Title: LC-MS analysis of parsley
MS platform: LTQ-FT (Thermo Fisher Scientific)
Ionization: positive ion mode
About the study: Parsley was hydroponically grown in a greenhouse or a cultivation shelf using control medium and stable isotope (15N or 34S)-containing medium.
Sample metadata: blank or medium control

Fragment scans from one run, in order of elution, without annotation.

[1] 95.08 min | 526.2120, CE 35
dominant	236.854; 281.172; 282.090; 283.249; 353.277; 367.298; 467.141; 480.357; 507.531; 508.529
intermediate	254.308; 266.102; 279.118; 311.118; 337.149; 339.273; 340.235; 358.331; 378.674; 419.962; 424.360; 444.086; 453.539; 465.379; 468.271; 495.558; 496.571; 509.353

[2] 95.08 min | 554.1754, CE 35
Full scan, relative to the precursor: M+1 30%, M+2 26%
dominant	365.262; 421.389; 465.307; 493.322; 535.426; 536.359
intermediate	255.167; 277.017; 281.221; 293.214; 309.233; 325.293; 351.255; 361.262; 371.206; 394.994; 423.080; 437.450; 451.183; 453.498; 463.240; 479.509; 489.465; 491.422; 494.234; 507.434; 509.284; 537.151

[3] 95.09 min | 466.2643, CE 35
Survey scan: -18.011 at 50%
dominant	407.103; 408.428; 447.277; 448.434
intermediate	170.963; 180.008; 210.958; 216.110; 250.139; 278.199; 280.257; 295.975; 305.345; 308.205; 336.274; 347.212; 348.391; 360.185; 366.383; 377.155; 378.350; 382.815; 399.456; 420.035; 424.903; 429.657; 449.392; 457.295

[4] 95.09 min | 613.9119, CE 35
dominant	265.306; 293.328; 295.178; 333.098; 366.850; 391.374; 425.422; 467.057; 525.425; 539.361; 553.533; 554.527; 564.148; 577.958; 594.208; 595.286; 596.285
intermediate	205.109; 223.111; 248.947; 255.063; 351.230; 409.210; 445.265; 475.992; 481.317; 485.478; 497.245

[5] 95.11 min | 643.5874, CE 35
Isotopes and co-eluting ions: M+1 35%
dominant	490.251; 523.416; 555.395; 569.375; 581.091; 583.537; 585.430; 625.591; 626.380
intermediate	287.046; 343.158; 356.155; 364.930; 414.343; 429.233; 445.925; 455.274; 483.168; 513.314; 533.382; 540.322; 541.366; 543.719; 582.932; 593.955; 599.672; 612.361; 615.668

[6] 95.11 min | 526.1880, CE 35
dominant	295.237; 296.186; 337.240; 351.330; 394.175; 463.209; 466.203; 490.362; 493.452; 495.049; 507.392; 508.510; 509.244
intermediate	326.085; 352.348; 359.297; 365.323; 396.117; 398.398; 426.102; 437.219; 465.247; 467.169; 468.201; 476.735; 478.241; 479.365; 484.364

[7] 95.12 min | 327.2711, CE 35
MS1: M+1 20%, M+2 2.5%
dominant	310.178
intermediate	250.201; 282.257; 292.170
minor	111.078; 128.895; 130.100; 152.053; 213.146; 214.179; 228.204; 249.192; 297.262; 300.273; 311.042

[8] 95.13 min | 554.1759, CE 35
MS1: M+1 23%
dominant	379.232; 380.237; 419.374; 439.254; 465.249; 495.251; 535.407; 536.673
intermediate	227.200; 237.032; 251.176; 265.134; 266.035; 267.136; 278.971; 307.207; 322.237; 335.291; 339.416; 351.153; 353.316; 395.131; 460.911; 466.267; 492.512; 494.312; 505.486; 518.562

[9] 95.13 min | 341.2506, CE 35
dominant	323.160
intermediate	143.006; 173.068; 209.051; 247.244; 295.201; 305.218
minor	107.031; 108.986; 120.987; 123.039; 155.136; 159.129; 169.068; 175.043; 177.105; 183.049; 187.220; 193.212; 211.150; 223.123; 226.993; 235.062; 241.080; 253.100; 283.173; 299.096; 299.981

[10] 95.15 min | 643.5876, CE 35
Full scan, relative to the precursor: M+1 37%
dominant	597.212; 607.284; 608.220; 613.288; 625.304
intermediate	263.230; 264.074; 288.740; 307.227; 323.274; 345.160; 351.214; 356.212; 371.942; 381.172; 395.345; 399.190; 425.110; 469.382; 503.251; 527.014; 543.627; 569.305; 583.446; 585.654; 599.500; 612.463; 626.251

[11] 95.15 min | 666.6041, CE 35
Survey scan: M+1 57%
dominant	405.277; 579.502; 606.481; 607.676; 610.301; 648.497; 649.372
intermediate	308.819; 323.360; 329.957; 347.185; 385.104; 390.318; 398.746; 433.365; 436.456; 478.261; 494.197; 550.447; 554.426; 571.479; 576.542; 587.930; 591.867; 594.223; 620.887; 630.228; 631.227

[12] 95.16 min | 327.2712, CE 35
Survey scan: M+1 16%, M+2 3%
dominant	310.146
intermediate	214.106; 250.282; 282.248; 292.190
minor	129.096; 143.074; 156.063; 184.032; 228.191; 297.112; 311.040

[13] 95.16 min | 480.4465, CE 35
dominant	462.349; 463.325
intermediate	171.051; 238.228; 242.037; 260.002; 297.051; 322.169; 350.710; 364.426; 365.154; 367.180; 380.313; 392.319; 420.096; 422.261; 423.022; 434.433; 435.247; 436.397; 439.799; 445.302
minor	219.089; 237.118; 296.173; 406.670; 416.356; 449.402

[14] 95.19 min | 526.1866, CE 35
dominant	197.072; 263.242; 296.136; 385.317; 424.984; 473.134; 479.525; 489.720; 507.498; 508.662; 509.349
intermediate	195.058; 210.239; 280.115; 281.111; 293.256; 309.097; 350.959; 411.416; 425.651; 430.063; 438.297; 463.311; 467.562; 480.215; 482.443; 490.418; 491.364

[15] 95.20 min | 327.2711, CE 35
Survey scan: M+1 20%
dominant	310.250
intermediate	214.154; 282.330
minor	97.028; 128.924; 131.022; 142.918; 186.112; 212.136; 213.086; 227.288; 228.155; 248.295; 292.236; 297.277; 311.260

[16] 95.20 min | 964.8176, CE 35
dominant	477.138; 946.942
intermediate	488.270; 523.287; 536.095; 538.326; 587.258; 590.635; 619.390; 662.362; 720.360; 746.510; 778.766; 844.518; 894.642; 923.315; 929.442; 947.754

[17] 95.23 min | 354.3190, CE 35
dominant	313.150; 331.119; 336.278
intermediate	295.128
minor	129.068; 228.962; 267.001; 326.313; 330.380; 337.152

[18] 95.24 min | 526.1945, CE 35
dominant	337.108; 407.335; 459.328; 466.419; 477.007; 495.147; 507.477; 508.518; 509.455
intermediate	233.995; 236.970; 251.189; 271.011; 281.107; 282.202; 295.312; 296.280; 338.216; 351.036; 352.316; 394.329; 421.213; 448.249; 463.233; 465.741; 467.187; 471.436; 498.883

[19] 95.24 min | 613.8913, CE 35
dominant	367.100; 553.386; 595.341; 596.532
intermediate	235.280; 267.139; 309.305; 339.153; 365.338; 366.342; 379.383; 383.264; 404.238; 425.079; 426.161; 438.388; 441.504; 455.405; 465.374; 483.390; 491.180; 497.436; 502.576; 511.346; 538.516; 539.236; 569.589; 578.232

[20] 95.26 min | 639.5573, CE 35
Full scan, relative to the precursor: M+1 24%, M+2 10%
dominant	389.237; 407.086; 621.361
intermediate	266.990; 297.150; 353.368; 369.390; 371.244; 397.085; 405.952; 409.294; 447.354; 451.498; 466.348; 497.272; 509.042; 517.156; 527.074; 528.490; 551.219; 565.415; 572.606; 579.434; 580.680; 581.558; 593.241; 607.472; 611.521

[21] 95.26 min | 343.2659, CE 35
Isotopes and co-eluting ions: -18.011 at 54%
dominant	325.121
intermediate	255.147
minor	109.073; 123.115; 143.109; 181.098; 283.165; 307.293

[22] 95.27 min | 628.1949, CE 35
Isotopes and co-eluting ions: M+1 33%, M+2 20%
dominant	375.831; 392.872; 421.019; 553.930; 567.301; 609.692; 610.503; 611.360
intermediate	203.238; 235.241; 267.121; 329.250; 338.319; 367.292; 371.385; 373.436; 374.658; 381.326; 406.498; 495.209; 505.557; 516.618; 539.263; 580.774; 593.208; 596.575; 600.477; 614.981

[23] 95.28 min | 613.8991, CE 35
dominant	351.241; 381.092; 425.128; 525.374; 553.685; 595.491; 596.355
intermediate	192.868; 279.285; 293.232; 313.340; 325.372; 327.297; 365.435; 367.203; 375.330; 387.433; 408.255; 413.246; 441.311; 467.385; 493.275; 527.175; 560.461; 567.506; 569.621; 578.372; 582.279

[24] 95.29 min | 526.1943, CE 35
dominant	337.291; 363.437; 427.174; 436.239; 467.234; 481.150; 507.657; 508.661
intermediate	172.999; 181.224; 188.208; 199.115; 295.218; 318.136; 323.118; 338.240; 339.207; 352.246; 354.410; 366.406; 378.186; 394.396; 396.454; 429.174; 433.306; 452.265; 489.390; 509.480

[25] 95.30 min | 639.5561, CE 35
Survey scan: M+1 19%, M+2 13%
dominant	389.216; 621.317
intermediate	205.060; 233.118; 283.235; 305.186; 351.252; 369.340; 371.382; 375.289; 377.224; 384.810; 409.363; 421.220; 423.333; 427.118; 449.674; 451.315; 465.432; 539.511; 551.156; 565.247; 579.303; 579.915; 593.232; 595.204; 603.576; 611.658

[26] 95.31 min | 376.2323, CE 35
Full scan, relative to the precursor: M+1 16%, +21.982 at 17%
dominant	358.312
intermediate	124.981; 126.881; 141.014; 157.063; 167.104; 182.126; 209.031; 228.808; 243.037; 256.226; 260.019; 266.956; 277.165; 281.167; 297.335; 317.328; 318.049; 322.162; 323.185; 327.247; 330.189; 334.365; 340.382; 341.081; 345.110; 348.357; 359.282

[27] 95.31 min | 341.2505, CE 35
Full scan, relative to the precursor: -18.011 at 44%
dominant	323.173
intermediate	120.898; 172.890; 182.991; 209.098; 253.070; 305.213
minor	135.079; 149.063; 152.926; 157.133; 165.150; 169.102; 197.102; 229.140; 231.275; 245.113; 267.068; 281.230; 283.155; 299.925; 313.392; 325.067

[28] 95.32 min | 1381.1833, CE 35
dominant	638.707; 780.771; 1104.398; 1317.203; 1337.190

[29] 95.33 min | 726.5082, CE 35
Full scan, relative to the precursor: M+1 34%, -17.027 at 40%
dominant	597.573; 708.969
intermediate	347.268; 421.444; 442.419; 460.026; 477.240; 479.496; 484.428; 490.476; 512.383; 518.008; 569.050; 592.143; 600.860; 623.913; 647.631; 663.430; 680.602; 691.068; 695.347; 708.238
minor	380.231; 457.395; 462.507; 472.395; 516.124; 697.603

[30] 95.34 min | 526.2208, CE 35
dominant	280.279; 466.310; 507.352; 508.372; 509.345
intermediate	180.923; 223.227; 296.751; 322.341; 323.146; 327.377; 336.229; 339.354; 341.151; 353.310; 394.470; 396.383; 400.427; 410.174; 438.245; 459.484; 477.049; 480.148; 481.586; 482.450; 490.131; 494.683; 517.682

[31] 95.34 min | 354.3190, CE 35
dominant	313.282; 336.245
intermediate	295.182; 331.187
minor	128.990; 228.932; 242.070; 296.224; 318.299; 337.327; 338.115

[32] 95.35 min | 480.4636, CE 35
dominant	265.108; 420.377; 462.439; 463.227
intermediate	209.266; 235.017; 237.230; 251.226; 280.259; 294.063; 295.332; 319.199; 323.366; 366.273; 376.087; 377.937; 385.008; 391.377; 392.285; 393.397; 394.363; 419.038; 422.514; 423.251; 435.727; 439.349; 445.196; 446.497

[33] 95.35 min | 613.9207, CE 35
dominant	353.331; 425.338; 453.365; 493.417; 525.352; 539.172; 553.254; 595.435; 596.509
intermediate	181.102; 193.146; 236.935; 255.169; 297.194; 307.159; 325.316; 369.082; 397.304; 451.280; 455.258; 477.314; 484.403; 501.886; 533.484; 554.502; 561.429; 563.102; 577.972

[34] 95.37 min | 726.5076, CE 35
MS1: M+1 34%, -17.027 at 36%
dominant	597.540; 709.323
intermediate	249.062; 393.233; 410.474; 428.699; 429.476; 478.264; 550.083; 559.383; 594.319; 627.161; 634.415; 647.465; 652.142; 666.473; 677.351; 679.605; 690.336; 695.143; 708.388
minor	299.166; 509.392; 566.310; 576.403; 637.570; 661.436; 673.290

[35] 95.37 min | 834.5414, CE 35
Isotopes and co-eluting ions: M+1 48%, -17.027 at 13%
dominant	335.218; 573.477; 591.308; 799.251; 817.132
intermediate	313.320; 411.175; 429.229; 465.331; 469.343; 539.292; 561.237; 576.335; 580.515; 607.859; 608.483; 622.731; 647.387; 660.473; 733.181; 745.453; 760.386; 779.689; 781.422; 787.870; 819.022
minor	639.534; 671.233

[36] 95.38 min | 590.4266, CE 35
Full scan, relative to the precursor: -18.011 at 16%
dominant	572.603; 573.292
intermediate	291.307; 500.455
minor	175.190; 231.151; 446.764; 447.442; 474.751; 485.323; 503.099; 537.164; 554.582

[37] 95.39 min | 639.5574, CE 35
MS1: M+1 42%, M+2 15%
dominant	369.278; 386.981; 389.342; 406.811; 579.216; 621.598
intermediate	249.115; 293.267; 329.134; 347.139; 361.278; 403.320; 409.330; 449.504; 451.289; 467.407; 535.122; 545.596; 549.497; 551.319; 565.560; 575.440; 581.421; 583.143; 603.329; 605.432; 607.332; 611.523

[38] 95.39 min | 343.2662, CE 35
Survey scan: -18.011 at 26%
dominant	325.279
intermediate	255.187; 307.358; 324.652
minor	123.043; 211.106; 249.246; 269.023; 296.931; 301.269; 326.218

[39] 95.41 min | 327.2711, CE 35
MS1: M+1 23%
dominant	311.121
intermediate	183.121; 215.067; 228.966; 237.218; 250.782; 252.870; 255.142; 297.327; 309.126
minor	109.063; 130.955; 137.128; 174.946; 181.043; 184.952; 197.072; 247.282; 256.233; 259.213; 293.275; 301.287; 312.038

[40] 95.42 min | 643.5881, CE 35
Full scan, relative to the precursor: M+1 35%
dominant	587.382; 627.010
intermediate	224.225; 227.152; 263.196; 265.238; 300.212; 365.234; 381.198; 390.917; 439.482; 440.207; 451.306; 456.180; 514.237; 514.987; 530.159; 557.342; 561.232; 570.039; 582.634; 584.225; 585.365; 591.164; 595.721; 609.670; 615.781; 627.789

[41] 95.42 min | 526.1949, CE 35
dominant	421.320; 507.362; 508.303; 509.368
intermediate	254.268; 263.290; 277.052; 295.183; 298.314; 315.995; 327.241; 330.248; 338.364; 349.225; 353.140; 364.164; 393.376; 406.885; 435.770; 438.476; 463.509; 468.047; 476.502; 477.449; 489.315; 490.584; 491.268; 510.204

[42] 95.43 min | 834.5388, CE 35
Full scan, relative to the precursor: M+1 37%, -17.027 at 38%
dominant	313.377; 335.360; 539.314; 573.514; 591.381; 817.312
intermediate	261.123; 279.050; 357.201; 360.674; 502.002; 525.441; 561.130; 615.460; 665.650; 686.574; 704.370; 714.461; 720.432; 763.346; 772.718; 774.464; 781.404; 789.208; 798.467; 799.402; 816.332
minor	745.455

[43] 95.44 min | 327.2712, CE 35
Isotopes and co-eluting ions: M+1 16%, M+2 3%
dominant	311.176
intermediate	183.015; 253.004; 255.067; 283.062; 311.917
minor	122.921; 157.033; 170.036; 176.958; 181.068; 195.021; 197.195; 215.066; 228.089; 229.286; 239.018; 249.177; 271.090; 273.041; 293.301

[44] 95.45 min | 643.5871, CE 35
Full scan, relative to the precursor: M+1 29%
dominant	609.131; 626.450; 627.414
intermediate	181.139; 253.116; 283.158; 296.200; 299.237; 321.153; 329.002; 387.461; 393.026; 396.069; 422.037; 437.362; 443.125; 461.433; 479.930; 515.262; 533.277; 541.666; 555.480; 570.305; 582.652; 585.473; 595.029; 598.263; 635.697

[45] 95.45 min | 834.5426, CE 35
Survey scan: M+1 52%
dominant	335.208; 539.227; 573.506; 591.345; 799.510; 816.725; 817.327
intermediate	312.859; 317.331; 442.290; 451.317; 503.763; 517.524; 561.462; 579.315; 600.178; 639.624; 681.898; 746.228; 746.927; 781.651; 789.460; 816.027; 818.933
minor	384.837; 507.362; 608.335; 755.172

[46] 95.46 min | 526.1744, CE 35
dominant	293.176; 324.058; 336.776; 353.332; 377.358; 389.146; 399.315; 412.295; 423.352; 431.504; 437.513; 465.368; 467.332; 507.177; 508.050; 508.888
intermediate	193.111; 220.937; 296.310; 358.421; 361.206; 365.189; 367.413; 381.411; 407.335; 427.203; 480.805; 493.910

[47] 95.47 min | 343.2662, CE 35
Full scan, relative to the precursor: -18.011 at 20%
dominant	325.238
minor	123.018; 160.888; 255.168; 283.310; 301.188; 307.286; 324.221; 326.178

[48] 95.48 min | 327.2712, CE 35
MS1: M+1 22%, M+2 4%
dominant	311.192
intermediate	136.998; 181.174; 215.139; 251.182; 253.143; 255.135; 283.183
minor	131.130; 145.061; 151.199; 157.074; 182.909; 185.050; 197.053; 229.078; 239.197; 249.260; 293.365; 294.247; 297.347

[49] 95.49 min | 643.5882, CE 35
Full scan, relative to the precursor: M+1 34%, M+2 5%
dominant	608.921; 626.378; 627.352
intermediate	261.269; 335.335; 337.291; 355.280; 401.309; 415.298; 424.294; 427.443; 452.707; 489.316; 511.181; 512.602; 514.194; 515.568; 516.400; 548.498; 557.480; 563.221; 570.661; 586.308; 587.436; 595.386; 600.465; 609.679; 615.971

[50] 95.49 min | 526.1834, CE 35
dominant	296.212; 468.346; 490.276; 507.192; 508.415; 509.348
intermediate	221.169; 226.973; 271.074; 300.833; 327.382; 338.951; 354.316; 365.201; 366.309; 409.194; 416.961; 422.215; 424.287; 437.323; 438.307; 451.983; 473.327; 479.550; 482.356; 483.943; 489.310; 510.433

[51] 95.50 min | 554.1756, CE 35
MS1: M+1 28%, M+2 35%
dominant	265.184; 465.460; 493.343; 535.477; 536.491
intermediate	252.202; 263.254; 293.348; 295.172; 319.274; 360.016; 367.282; 371.232; 379.408; 381.110; 383.262; 389.417; 395.336; 452.231; 474.518; 489.266; 491.453; 494.381; 495.379; 505.482; 507.217; 508.310; 517.444
